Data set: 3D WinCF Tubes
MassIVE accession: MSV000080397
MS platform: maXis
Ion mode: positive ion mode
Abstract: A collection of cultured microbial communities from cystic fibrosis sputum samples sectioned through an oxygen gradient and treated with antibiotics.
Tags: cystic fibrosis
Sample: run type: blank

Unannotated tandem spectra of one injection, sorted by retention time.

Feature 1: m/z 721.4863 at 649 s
     Ion m/z  intensity %
-------------------------
    117.0474           19
    139.0711           20
    184.0682           28
    193.0811           18
    244.1383           20
    253.0708           21
    265.1980           20
    267.0838           35
    267.1374           20
    270.0761           18
    292.1221           22
    332.1456           25
    371.2785           19
    420.2853           23
    548.3575           21
    549.3427           20
    578.5227           19
    605.5493           27
    627.5349           20
    718.4897           35
    719.4749           62
    721.4865          100

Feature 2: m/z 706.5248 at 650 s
     Ion m/z  intensity %
-------------------------
    100.0296            8
    133.1021            7
    233.1785           10
    269.0934            8
    306.1301           14
    334.1280           13
    335.2101            9
    352.1310           11
    370.1454           12
    464.2628            7
    482.2766           20
    483.2781            9
    530.3795            8
    565.4272            7
    594.3975           60
    595.3998           12
    635.4463            9
    642.5522            8
    702.5172           15
    703.5150           30
    703.6219           12
    706.5261          100

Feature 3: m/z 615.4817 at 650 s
     Ion m/z  intensity %
-------------------------
     82.0684            6
     91.1229            8
    151.0714            9
    177.0850          100
    178.0892           20
    179.0970            8
    187.1089            8
    191.1082            7
    193.1184           30
    216.9165           11
    241.0666           12
    245.1206            6
    309.2036           22
    310.1929            9
    330.2605            7
    337.2328           24
    338.2309            9
    371.1824            7
    469.3484           15
    497.3678            8
    497.4077            9
    498.3835            6

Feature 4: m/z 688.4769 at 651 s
     Ion m/z  intensity %
-------------------------
    104.0741           11
    124.0840           14
    153.0496           11
    184.0679           12
    216.9194           14
    283.2646           12
    296.1785           13
    322.9927           11
    346.9022           11
    456.2751           11
    464.2256           12
    485.3474           11
    491.2511           11
    499.1871           11
    576.3458           19
    577.3810           13
    633.4218           17
    634.4602           15
    685.4307           21
    685.5032           11
    686.6517           17
    688.4700          100

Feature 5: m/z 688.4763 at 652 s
     Ion m/z  intensity %
-------------------------
    135.1069           14
    162.0489           11
    176.0625           23
    216.9188           11
    245.1543           10
    252.1222           10
    266.1173           16
    297.1079           16
    304.1510           10
    304.9871           10
    315.1942           11
    382.1379           11
    555.5057           13
    556.4619           11
    576.3478           27
    577.3492           10
    577.4528           10
    579.4417           10
    685.4324           11
    686.4481           18
    686.5126           17
    688.4729          100

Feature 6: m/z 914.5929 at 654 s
     Ion m/z  intensity %
-------------------------
    193.0802            7
    219.0670            7
    233.0197            7
    321.1435            8
    334.0960            8
    346.9637            7
    351.1011           15
    360.1757            8
    378.1927           10
    379.1697            8
    418.1888           11
    419.1960            8
    425.1930            7
    437.2060            8
    441.2614            8
    474.2600           10
    581.2413            7
    593.3569            7
    854.5604           11
    855.5953            9
    912.6564           10
    914.5917          100

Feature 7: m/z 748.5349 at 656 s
     Ion m/z  intensity %
-------------------------
    101.0622            4
    184.0732            7
    200.0934            5
    228.0855           11
    340.2234            7
    424.3464            4
    443.2779            3
    452.3266            4
    464.2717            4
    554.4114            4
    554.4764            3
    576.3986            4
    636.4053            8
    649.4897            4
    666.5294           10
    688.5122           21
    689.5140            7
    709.3822            6
    710.3893            3
    711.3699            4
    745.5632            4
    748.5351          100

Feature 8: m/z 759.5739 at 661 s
     Ion m/z  intensity %
-------------------------
     86.0931           12
    117.0901           11
    135.0839           14
    141.1579           10
    184.0691           31
    185.0720           10
    217.0772           11
    251.1511           11
    253.0682           19
    279.0865           21
    282.0977           16
    295.0777           56
    316.1907           12
    338.2664           11
    353.1580           21
    554.3915           13
    643.3879           10
    647.4435           22
    647.5696           10
    676.5846           13
    757.4966           12
    759.5712          100

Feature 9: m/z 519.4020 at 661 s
     Ion m/z  intensity %
-------------------------
     82.9423            8
     85.0338           10
     90.9729            9
    104.0022           10
    140.0665            9
    176.0617            9
    189.0988           10
    191.2343            9
    216.9191            9
    237.1435           22
    287.0034           10
    310.1819            7
    327.1928            8
    340.1959           10
    402.2971            9
    450.8301            9
    477.3487            7
    497.8459            7
    517.3781           12
    517.4578            7
    517.7427            8
    519.4014          100

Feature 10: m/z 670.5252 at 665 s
     Ion m/z  intensity %
-------------------------
    122.0922           13
    156.0669           16
    163.0717           13
    175.1274           13
    176.0573           12
    181.0481           24
    183.0681           12
    205.1153           14
    209.0799           15
    233.0202           18
    235.0551           14
    253.0686          100
    279.0826           18
    296.0690           13
    309.1346           25
    327.1512           14
    327.2288           14
    333.9914           15
    383.1942           13
    447.2244           14
    629.3821           13
    645.5275           13

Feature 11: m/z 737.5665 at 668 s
     Ion m/z  intensity %
-------------------------
    181.0486           29
    184.0680           19
    205.0856           19
    251.0890           49
    256.1327           19
    258.1467           32
    262.1411           14
    269.0995           20
    288.1196           22
    290.1341           28
    302.1393           19
    304.1511           18
    306.1296           23
    308.1486          100
    309.1498           15
    330.1346           14
    348.1430           48
    349.1426           15
    404.2045           29
    733.4854           13
    734.4873           21
    735.4964           25

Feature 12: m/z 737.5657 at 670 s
     Ion m/z  intensity %
-------------------------
    150.0903           12
    181.0459           13
    184.0690           16
    223.0947           12
    239.0919           12
    251.0892           56
    257.1011           11
    258.1451           30
    269.0986           23
    279.0833           12
    288.1206           20
    302.1351           18
    306.1320           41
    307.1345           11
    308.1471          100
    309.1476           35
    330.1325           12
    348.1426           42
    349.1444           14
    733.4824           11
    734.4914           13
    735.4943           16

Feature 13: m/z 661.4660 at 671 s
     Ion m/z  intensity %
-------------------------
    137.0547            7
    161.1261            7
    193.0527            8
    254.0479            9
    279.1602            8
    289.9878            7
    298.2060            7
    337.2222            8
    355.2141           12
    389.1917            7
    391.2061            8
    417.2530            7
    437.2122            7
    448.3185            9
    459.2892            8
    477.3116           17
    489.3114            8
    549.3398            9
    550.3685           13
    659.4429            9
    659.5042            8
    661.4641          100

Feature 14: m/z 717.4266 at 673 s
     Ion m/z  intensity %
-------------------------
    101.0862            8
    133.0860            9
    136.0840            9
    151.1051            8
    175.1276            9
    177.1010            8
    184.0712           18
    193.1541            9
    229.1736            8
    240.9585            8
    265.2625           10
    442.2448            8
    497.2800          100
    498.2840           33
    499.2754            9
    606.5441            8
    632.6337            8
    640.3871            8
    647.4535           26
    648.4631           10
    649.4596           18
    717.4258           33

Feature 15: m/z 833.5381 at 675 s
     Ion m/z  intensity %
-------------------------
    101.0660           10
    109.0703           17
    184.0729           16
    270.1471           19
    288.9396           10
    295.1185           59
    295.1665           11
    316.1479           12
    352.1681           12
    363.1740           11
    403.2184           12
    407.2341           17
    433.2232           10
    527.2845           12
    658.4193           12
    718.4535           10
    719.4626           11
    775.5098           12
    829.5734           18
    830.5720          100
    831.5832           63
    833.5379           59

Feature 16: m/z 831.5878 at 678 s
     Ion m/z  intensity %
-------------------------
    184.0748           48
    184.1080           15
    271.1484           16
    277.1080           38
    295.1179          100
    296.1201           43
    332.1472           14
    334.1646           35
    337.1274           33
    352.1662           19
    355.1390           35
    476.2983           14
    490.0489           16
    661.4002           22
    661.4705           18
    773.5041           14
    774.5413           24
    797.5059           15
    827.5964           14
    828.5574           41
    829.5862           40
    831.5811           99

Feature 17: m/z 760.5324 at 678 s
     Ion m/z  intensity %
-------------------------
     90.9768           13
    105.0621           10
    124.9957           10
    134.0808           10
    184.0694           35
    195.0637           12
    196.0060           11
    198.0681           11
    212.0569           10
    225.0787           17
    227.0749           10
    251.0947           11
    264.1208           11
    364.0854           11
    530.3712           10
    555.3849           10
    648.4104           14
    757.5151           16
    757.5693           19
    757.6356           21
    758.5734           18
    760.5300          100

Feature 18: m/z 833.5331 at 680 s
     Ion m/z  intensity %
-------------------------
    184.0691           25
    254.1478           15
    259.1001           12
    277.1082           20
    278.1063           11
    295.1139           37
    296.1206           18
    300.1632           17
    318.1599           14
    334.1721           13
    346.1631           71
    364.1753          100
    403.2194           11
    407.2587           15
    421.2245           11
    476.3013           16
    571.4478           13
    662.4659           14
    829.5685           23
    830.5767           42
    831.5887           71
    833.5366           61

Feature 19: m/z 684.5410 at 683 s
     Ion m/z  intensity %
-------------------------
    147.0640           27
    149.0379           21
    207.0635           25
    221.0822           23
    222.0822           26
    225.0424           21
    225.0739          100
    239.0933           40
    243.0827           31
    295.1294           19
    299.0550           27
    341.0165           67
    355.0678           75
    355.2012           25
    356.0704           18
    357.0646           29
    359.0293           95
    360.0308           36
    429.0900           82
    430.0884           28
    431.0867           22
    432.0921           19

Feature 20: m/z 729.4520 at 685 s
     Ion m/z  intensity %
-------------------------
    207.0721           10
    210.0718           10
    225.0738           24
    228.0915            7
    231.1973            6
    255.1587            6
    340.2155            8
    382.2156            8
    424.2743            7
    425.2753            9
    549.3329           10
    554.4031            7
    563.4150            7
    636.7701            6
    659.5026           18
    661.4662          100
    662.4683           37
    663.4738           15
    664.4786            9
    666.5305            9
    667.5330            6
    727.4875           10

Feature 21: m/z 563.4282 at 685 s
     Ion m/z  intensity %
-------------------------
    111.0355            8
    124.0861            8
    162.0463            8
    165.0640            7
    184.9830            7
    190.0104            8
    190.8965            7
    194.8860            8
    197.0817            9
    222.9747           10
    240.1599            9
    282.2775           35
    310.3077           23
    339.1730           11
    369.1017            8
    399.0427           10
    437.1884            8
    451.3063           19
    560.5215           11
    561.3334            8
    561.4191           12
    563.4272          100

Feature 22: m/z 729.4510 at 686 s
     Ion m/z  intensity %
-------------------------
     90.1046            8
    115.0789            8
    124.0837            8
    182.0785            9
    210.0757           12
    225.0756           30
    243.0919           12
    295.1461            8
    311.1173            9
    382.2192           15
    424.3447            8
    512.3422            8
    549.3419           13
    555.4058            8
    658.5010           17
    659.4963           20
    661.4645          100
    662.4655           37
    663.4701           14
    664.4642           10
    666.5385           26
    727.5226            9

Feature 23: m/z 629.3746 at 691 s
     Ion m/z  intensity %
-------------------------
    109.0814           13
    127.0847           12
    139.1108            9
    158.9613            8
    178.8938           10
    200.9526            9
    213.2199           10
    216.9164           10
    219.0649           11
    232.0354            9
    239.9937            9
    302.0233           10
    311.3002            9
    325.2760           10
    355.0653            9
    373.1151           12
    495.2853            8
    553.3514            9
    561.4117            9
    609.4459            9
    618.6424           10
    629.3726          100

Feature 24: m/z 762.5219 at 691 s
     Ion m/z  intensity %
-------------------------
    101.0618           14
    134.9986           12
    176.0575           11
    184.0721           18
    184.0978           12
    211.9330           12
    239.9814           12
    249.1487           12
    321.1703           13
    345.1776           11
    363.2591           12
    454.3027           13
    463.2054           12
    587.3893           12
    593.2526           12
    757.5652           11
    758.5429          100
    759.5515           57
    760.5223           17
    760.5641           20
    760.6873           12
    762.5176           26

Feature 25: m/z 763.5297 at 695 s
     Ion m/z  intensity %
-------------------------
    101.9573           15
    109.0957           18
    116.0769           17
    184.0680           28
    185.0730           23
    223.0930           15
    265.1044           27
    295.8293           15
    319.1699           14
    320.1512           14
    327.1469           16
    374.1555           14
    377.2628           15
    562.4141           18
    630.3694           16
    701.4979           16
    729.1169           17
    756.5328           82
    757.5342           46
    759.5594           29
    761.5203          100
    763.5359           84

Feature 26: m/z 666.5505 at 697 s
     Ion m/z  intensity %
-------------------------
    121.0598           26
    135.0755           11
    147.1120            9
    163.8811            5
    174.1250           24
    202.1203           12
    204.1355           52
    207.0647            6
    225.0763            8
    246.1393            6
    248.1241           16
    250.1416           21
    266.1406            9
    276.1223          100
    277.1230           20
    278.1256            6
    294.1297           27
    295.1341            7
    344.7690            6
    406.2610            6
    446.2559           11
    558.3806           26

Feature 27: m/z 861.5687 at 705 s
     Ion m/z  intensity %
-------------------------
     97.0633           10
     99.0337           11
    119.0795           11
    217.1003           18
    242.0793           12
    259.0979           10
    293.0958           11
    305.0930           11
    311.1141           12
    344.1740           12
    367.1736           15
    427.2360           10
    428.2488           11
    480.3009           13
    497.3264           14
    507.3552           10
    674.2175           10
    749.4601           11
    801.5428           11
    803.6072           10
    858.6168           17
    861.5713          100

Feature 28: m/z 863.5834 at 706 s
     Ion m/z  intensity %
-------------------------
    120.0861            9
    141.1554           11
    183.2078           11
    223.0603           10
    271.0855           13
    273.0693            9
    283.1200           11
    293.1072            9
    306.1041           12
    312.1188           22
    328.1965            9
    351.1013           11
    354.1286           10
    417.2329           13
    433.2644            9
    588.4868           10
    781.0450           12
    801.5891            9
    803.5939            9
    859.6364           12
    861.5697           72
    863.5894          100

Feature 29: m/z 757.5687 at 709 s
     Ion m/z  intensity %
-------------------------
    184.0718            8
    225.0544            4
    243.1732            5
    250.1320            4
    253.0704            6
    295.0770            6
    297.0759            4
    298.1015            4
    299.0615            9
    320.1507            7
    355.0663           13
    356.0737            4
    371.1037            5
    406.3510            5
    432.2370            8
    433.2409            4
    445.3398            5
    527.0167            4
    645.4464           11
    646.4513            5
    710.5013            4
    757.5705          100

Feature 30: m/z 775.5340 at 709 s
     Ion m/z  intensity %
-------------------------
    110.0658           14
    133.0815            7
    177.1117            9
    184.0776            7
    190.1193           12
    219.0680            7
    220.0665            8
    222.0823            9
    222.1149            8
    226.9523            7
    264.0919            7
    265.0717            8
    265.1396            7
    279.1147            8
    284.0771            7
    354.2383            8
    521.3868            8
    576.4183            7
    663.4108           14
    664.4193           12
    733.5273            7
    775.5368          100

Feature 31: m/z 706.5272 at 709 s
     Ion m/z  intensity %
-------------------------
    121.0974           14
    124.0832           91
    154.0943           14
    190.0216           12
    288.1604           12
    295.2596           12
    342.9189           12
    362.1972           25
    372.2749           12
    448.3064           12
    464.2631           12
    482.2765           20
    502.3546           12
    530.3807           19
    530.4403           12
    532.5071           12
    586.4338           12
    594.3987           28
    637.5436           12
    647.3940           16
    702.6335           14
    706.5236          100

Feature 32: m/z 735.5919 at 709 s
     Ion m/z  intensity %
-------------------------
    148.0835           12
    150.1007           15
    174.1479           18
    184.0699           24
    279.1337           21
    280.1485           14
    309.9865           13
    390.7634           13
    391.2597          100
    392.2627           34
    409.2685           34
    410.2795           15
    521.3938           42
    541.4296           13
    623.4641           24
    651.5585           17
    652.5359           17
    665.2739           12
    667.4753           12
    670.5076           19
    677.4761           12
    735.5850           33

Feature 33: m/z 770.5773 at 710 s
     Ion m/z  intensity %
-------------------------
     82.9425           22
    180.1299           22
    184.0684           31
    199.0544           24
    262.0757           34
    263.0918           38
    265.0683           26
    267.0887           26
    278.1326           25
    279.0892           35
    283.0785           48
    307.0820          100
    325.0922           43
    339.1465           27
    381.1546           77
    381.2354           26
    382.1606           41
    437.2147           72
    451.2689           24
    575.4318           38
    576.4213           25
    767.1747           28

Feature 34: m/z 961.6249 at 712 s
     Ion m/z  intensity %
-------------------------
    124.0820           12
    125.0894           12
    349.1167           15
    351.1365           12
    377.2088           12
    423.2046           17
    425.2026           20
    445.2273           12
    446.0749           12
    517.3240           12
    593.0021           12
    688.1511           12
    747.8486           14
    828.8809           14
    837.6603           12
    954.5822           12
    957.6470           12
    958.6743           38
    958.7385           20
    959.6709           32
    959.7582           12
    961.6204          100

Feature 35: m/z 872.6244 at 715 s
     Ion m/z  intensity %
-------------------------
    137.1040           12
    165.1127           12
    173.9328           12
    198.1465           14
    288.0894           15
    305.1128           14
    318.1842           12
    323.1124           27
    342.8414           13
    362.1688           13
    381.1920           15
    393.1166           14
    394.1381           12
    420.2075           19
    435.2359           16
    462.9445           13
    489.2748           14
    491.3877           15
    515.1280           14
    813.5841           13
    870.6037           26
    872.6220          100

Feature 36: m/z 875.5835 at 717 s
     Ion m/z  intensity %
-------------------------
    105.0292            7
    162.0434            8
    226.9471            9
    259.0983            6
    312.9639            7
    323.1087            9
    324.1225            6
    394.7803            6
    420.2011            7
    421.2091            8
    426.2709            6
    437.2704            6
    481.2511            6
    506.7956            6
    510.2922            6
    532.3343            8
    645.4500            8
    839.5268            7
    871.6034            6
    872.6212           39
    873.6226           29
    875.5828          100

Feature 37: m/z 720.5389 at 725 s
     Ion m/z  intensity %
-------------------------
    188.1404            8
    190.0128            7
    201.1966            9
    260.1230            7
    278.1423           19
    334.1143            7
    384.1597            8
    390.2638            8
    391.2574            9
    436.2675           12
    496.2899           17
    497.2887            9
    497.4196            8
    528.3667            8
    548.3919           15
    549.3965           12
    564.4241           10
    566.4040           11
    605.5568            9
    608.4095           60
    609.4127           20
    720.5356          100

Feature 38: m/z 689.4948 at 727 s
     Ion m/z  intensity %
-------------------------
    124.0811            4
    125.0751            4
    149.0543            4
    159.0758            3
    167.0948            5
    175.0295            4
    176.0751            3
    221.0454            4
    235.0844            4
    239.0461            5
    253.0995            4
    266.0777            4
    284.9049            5
    317.1976            4
    465.2414            7
    503.2935            4
    577.3697           29
    578.3626            8
    687.5546            3
    687.5652            4
    687.6582            4
    689.4918          100

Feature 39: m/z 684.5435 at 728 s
     Ion m/z  intensity %
-------------------------
    115.0385            9
    125.0153           10
    149.0569           37
    177.0511           14
    193.0443           16
    195.0640           12
    221.0402           38
    239.0526          100
    239.0933           15
    240.0585           23
    241.0688           24
    251.1197           10
    257.0661           16
    295.1169           17
    298.1472            9
    313.1244           24
    351.2212           10
    387.3243            9
    425.2542           13
    435.8884            9
    465.2390           13
    577.3823           14

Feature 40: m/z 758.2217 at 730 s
     Ion m/z  intensity %
-------------------------
    167.0515           24
    168.9996           17
    184.0679           28
    198.8573           17
    221.0819           38
    225.0377           44
    239.0938           36
    259.0979           18
    281.0498           20
    299.0633          100
    299.1069           20
    300.0587           35
    341.0118           19
    355.0737           29
    359.0225           62
    415.0348           33
    417.0704           20
    429.0803           30
    430.0868           19
    475.0144           25
    503.1051           45
    689.4933           30

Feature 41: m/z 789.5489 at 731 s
     Ion m/z  intensity %
-------------------------
    178.0913            4
    184.0693           11
    206.0871            4
    231.0910            4
    233.0242            4
    279.0880            5
    280.0887           10
    282.1007            5
    343.7650            4
    352.8999            6
    353.1647            4
    369.2270            6
    377.1800            4
    393.2495            4
    549.3895            5
    674.4740            5
    678.5605            4
    729.5189            5
    774.5421            5
    786.5790           16
    787.5827           26
    789.5469          100

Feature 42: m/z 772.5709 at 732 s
     Ion m/z  intensity %
-------------------------
    134.0182           11
    162.9911           19
    166.0969           12
    168.0394           11
    249.0834           11
    291.0922           11
    312.1414           16
    341.1529           18
    350.1987           18
    354.1955           14
    355.2588           13
    391.2816           20
    392.2777           13
    419.3790           11
    424.2292           15
    424.2718           13
    442.2766           12
    452.3342           14
    519.3800           22
    555.4240           19
    662.5051           11
    772.5681          100

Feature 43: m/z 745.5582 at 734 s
     Ion m/z  intensity %
-------------------------
     98.9805           13
    184.0686           22
    204.0406           11
    226.9459           13
    255.9403           13
    260.0817           11
    282.1679           14
    298.0220           14
    313.9817           12
    315.1205           12
    317.1457           11
    330.7661           13
    344.9200           12
    347.9243           11
    387.9777           13
    412.0685           11
    633.4374           23
    634.4544           13
    714.0704           12
    743.6716           12
    743.9536           13
    745.5612          100

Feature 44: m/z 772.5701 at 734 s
     Ion m/z  intensity %
-------------------------
     72.0561           13
    133.0864           13
    184.0696           21
    194.1234           15
    198.0847           11
    266.1339           14
    278.1388           20
    289.0683           17
    320.7170           12
    322.1319           11
    335.2160           13
    341.1572           14
    351.2024           12
    378.2739           12
    391.2804           22
    392.2928           18
    424.2723           13
    443.3002           11
    452.3468           12
    472.2891           12
    519.3654           31
    772.5739          100

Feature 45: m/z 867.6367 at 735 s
     Ion m/z  intensity %
-------------------------
     97.0693           15
    101.0651          100
    162.0437           14
    208.9194           18
    215.1427           18
    228.1334           20
    323.1089           97
    323.1475           26
    334.1732           15
    340.9517           19
    360.1476           14
    362.1594           32
    363.1613           29
    380.1679           73
    381.1672           16
    397.1850           27
    436.2395           28
    501.8727           14
    517.4309           15
    569.3552           15
    750.1583           15
    867.6398           20

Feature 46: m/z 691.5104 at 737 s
     Ion m/z  intensity %
-------------------------
    162.0485            1
    195.0645            1
    226.9495            3
    242.0750            2
    243.0743            2
    465.2390            1
    467.2567            2
    478.9166            1
    491.4920            1
    493.0445            1
    493.6803            1
    538.7113            1
    571.5396            1
    577.3696           10
    579.3824            8
    580.3845            4
    581.3976            1
    582.4166            3
    639.3445            1
    679.4149            1
    689.4963           29
    691.5110          100

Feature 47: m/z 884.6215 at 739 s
     Ion m/z  intensity %
-------------------------
    124.0842            9
    125.0579           12
    145.1227           11
    162.9890           10
    214.1147           10
    233.1785           10
    279.0808           12
    297.0938           39
    305.9638           10
    315.0429           10
    374.1660           11
    375.1575           13
    392.1642           19
    413.2073           10
    448.2370            9
    489.2392           10
    547.8865           11
    585.9492           10
    586.8253            9
    650.0004           10
    826.6251            9
    884.6218          100

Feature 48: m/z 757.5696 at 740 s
     Ion m/z  intensity %
-------------------------
    124.0883           15
    158.9612           11
    166.0923           12
    184.0716           12
    226.9528           14
    239.0931           15
    281.0504           12
    299.0591           22
    300.0640           17
    315.0818           12
    355.0678           15
    359.0282           20
    362.9330           12
    376.3087           13
    431.2491           14
    475.0077           12
    503.1005           15
    689.4932           21
    690.5077           12
    691.5146           35
    692.5086           11
    757.5721          100

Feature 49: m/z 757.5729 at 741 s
     Ion m/z  intensity %
-------------------------
     90.0540            5
    117.0907            7
    151.0448            5
    218.9241            6
    225.0519            5
    226.9514            8
    282.0440            5
    300.0675            6
    341.9776            5
    359.0221            6
    417.9009            6
    437.8963            5
    445.0677            7
    472.9689            5
    533.3109            7
    645.4474           14
    646.4573           11
    689.5046            5
    691.5110            9
    692.5199            5
    693.5209            8
    757.5701          100

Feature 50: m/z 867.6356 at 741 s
     Ion m/z  intensity %
-------------------------
    101.0654          100
    102.0621            9
    119.0519            9
    288.0966            9
    305.0974           12
    306.1559            9
    316.1633            8
    318.1741            8
    323.1125           55
    323.1648            8
    362.1576           23
    374.2648            9
    397.1855           13
    430.9440            8
    436.2345           21
    466.2832            8
    492.2908            8
    509.3156            8
    605.4443           10
    622.5061            9
    713.8282            8
    867.6432           30

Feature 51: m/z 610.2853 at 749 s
     Ion m/z  intensity %
-------------------------
    124.1022           13
    148.0885           15
    149.0658           26
    221.1170           33
    222.1211           21
    223.1145           17
    239.1314           72
    267.0414           28
    281.0984           14
    285.0533           64
    286.0534           26
    287.0534           15
    299.1079           49
    300.1035           25
    355.1277          100
    356.1334           40
    357.1274           23
    401.0453           18
    415.1009           19
    417.0960           13
    419.0629           29
    489.1327           13

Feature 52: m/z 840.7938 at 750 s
     Ion m/z  intensity %
-------------------------
    184.0993           13
    192.1581            8
    204.1598            9
    207.1302           13
    216.9698            9
    232.1040            8
    233.1167            8
    261.1198           11
    275.0207            7
    279.1292           48
    280.1365           15
    281.1390            8
    297.1468          100
    297.3306            8
    298.1389           14
    325.0179            7
    353.2125           11
    365.0339            8
    393.0238            8
    409.2931           23
    410.2866           10
    821.3237            8

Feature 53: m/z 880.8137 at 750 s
     Ion m/z  intensity %
-------------------------
    111.0770           11
    187.0174           11
    323.1629           11
    328.2064           21
    330.2278           11
    336.2015           12
    340.9386           11
    374.2202          100
    375.2222           21
    376.2216           11
    392.2354           26
    393.2411           22
    448.3057           25
    449.3093           11
    504.3830           15
    523.1719           11
    578.6679           12
    620.4716           11
    645.0240           11
    876.7280           15
    877.7291           16
    878.7706           13

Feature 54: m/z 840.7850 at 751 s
     Ion m/z  intensity %
-------------------------
    102.0800           18
    116.1254           12
    158.0376           13
    216.9476           16
    226.9848           15
    236.1296           12
    241.1137           12
    247.1959           12
    261.1154           11
    262.1886           13
    279.1297           49
    280.1286           16
    297.1435          100
    297.2106           12
    298.1438           28
    326.8349           12
    336.2022           15
    409.2814           12
    475.3541           17
    482.0001           12
    651.5784           11
    761.7269           18

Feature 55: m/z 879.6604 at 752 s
     Ion m/z  intensity %
-------------------------
     47.0253           14
    101.0634           14
    113.1034           14
    179.0732           15
    199.0974           13
    302.1787           23
    323.1258           14
    329.1464           13
    330.1674           39
    374.1588          100
    380.1874           13
    384.8411           13
    392.1696           19
    393.1718           27
    448.2360           56
    449.2256           22
    464.9016           15
    495.2556           13
    499.9604           15
    578.3608           13
    876.5824           20
    877.5711           24

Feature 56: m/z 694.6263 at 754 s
     Ion m/z  intensity %
-------------------------
    117.0878           17
    181.0461           25
    216.9198           13
    221.1169           13
    234.0285           14
    236.1254           14
    242.1876           15
    253.0624           28
    255.1549           14
    281.3533           14
    286.9088           15
    286.9896           14
    294.9375           15
    327.3362           16
    332.2132           13
    495.2716           15
    505.3871           13
    525.2503           15
    579.4509           14
    691.5079          100
    692.5117           62
    694.6257           63

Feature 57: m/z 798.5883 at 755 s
     Ion m/z  intensity %
-------------------------
    104.0075           14
    124.0843           13
    124.9983           15
    226.9420           14
    233.0271           12
    239.0622           15
    262.0710           14
    279.0821           12
    298.9643           12
    327.1440           14
    360.9376           13
    418.3160           14
    418.9261           15
    420.9711           13
    536.4423           13
    582.3529           13
    657.6221           13
    686.4506           14
    686.6924           15
    744.4555           14
    751.9101           13
    798.5812          100

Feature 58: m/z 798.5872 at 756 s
     Ion m/z  intensity %
-------------------------
    109.0961            8
    120.9615            9
    146.9825            8
    176.0683           19
    184.0676            9
    226.9512           11
    231.0103            8
    241.0823            8
    288.9439            8
    294.9387            8
    298.9774           15
    303.1360           11
    339.2917            9
    342.9779            9
    349.1386           14
    363.2035           11
    367.1754            8
    437.3179            8
    686.4581            9
    688.5519            9
    795.5222           10
    798.5822          100

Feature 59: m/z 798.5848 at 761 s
     Ion m/z  intensity %
-------------------------
    117.0384            7
    118.0773            5
    123.0892            7
    161.0606            6
    181.0428           11
    195.8887            6
    197.0813            6
    209.0801            7
    226.9494            6
    249.1136            6
    260.1935            6
    286.1821            6
    327.1416           12
    349.1505            9
    381.8931            6
    459.9841            6
    520.8634            6
    677.2460            7
    733.3367            7
    780.7618            6
    795.6105            7
    798.5853          100

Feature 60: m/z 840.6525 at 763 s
     Ion m/z  intensity %
-------------------------
    144.1087           10
    156.1064           12
    162.0990           11
    207.0933           11
    217.0871           14
    232.7316           11
    232.8924           10
    279.0854           60
    281.0970           17
    297.0949          100
    298.1002           17
    318.1263           11
    336.1402           18
    337.1333           12
    352.9024           11
    391.2178           11
    409.2203           15
    525.3002           11
    540.8632           11
    703.5103           42
    705.5145           14
    837.4543           10

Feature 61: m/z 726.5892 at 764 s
     Ion m/z  intensity %
-------------------------
    181.0485           20
    181.0822           13
    182.0532           20
    191.0656           12
    207.0667           14
    209.0811           27
    216.9166           13
    235.0522           15
    246.8542           13
    253.0689          100
    254.0763           23
    258.9804           12
    285.0071           12
    286.9603           14
    295.1844           12
    309.1326           25
    327.1462           24
    337.2737           12
    365.2017           12
    454.8582           13
    722.6923           19
    723.5014           13

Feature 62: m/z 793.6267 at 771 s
     Ion m/z  intensity %
-------------------------
    127.0824           23
    130.0952           46
    181.0476           33
    184.0702           26
    226.9525           21
    258.1495           26
    259.1490           33
    302.1385           68
    304.1509           32
    330.1324           25
    331.1423           22
    348.1464          100
    349.1442           37
    404.2174           24
    422.2209           27
    552.3286           22
    607.3900           53
    608.3999           20
    664.4616           24
    730.5469           21
    789.5500           28
    791.5773           28

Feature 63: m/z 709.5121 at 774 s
     Ion m/z  intensity %
-------------------------
    233.0290            8
    233.9159            8
    272.1830            9
    436.2858            8
    463.2870            9
    495.2636           41
    496.2640           34
    551.3266           82
    552.3328           33
    552.4173            8
    553.3250            9
    607.3917           62
    608.3936           37
    608.4565            9
    609.4002           16
    610.4161            8
    663.4552          100
    664.2959            9
    664.4539           59
    665.4533           25
    705.5141           26
    706.5206           19

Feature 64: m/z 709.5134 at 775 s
     Ion m/z  intensity %
-------------------------
    176.0637            9
    204.2219            6
    232.9864            6
    369.7310            6
    433.2308            6
    439.2087            9
    440.2159            6
    495.2632           58
    495.3367           12
    496.2667           19
    497.2688            9
    551.3247           75
    551.3989            8
    552.3318           31
    552.4390            8
    607.3918           84
    608.3972           19
    609.3932           17
    642.8068            6
    663.4510          100
    664.4565           57
    665.4616           17

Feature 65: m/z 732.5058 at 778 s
     Ion m/z  intensity %
-------------------------
    133.0930           15
    135.1143            6
    204.9906            9
    243.2292            7
    277.3111            7
    351.0691            6
    495.2648            6
    551.3180           12
    552.3290            8
    602.5664            7
    607.4046            8
    635.5028            6
    663.4612            6
    665.4711            7
    686.4498            8
    687.2434            8
    687.4421          100
    688.4447           50
    689.4485           13
    690.4886            9
    729.5569            6
    732.5106            7
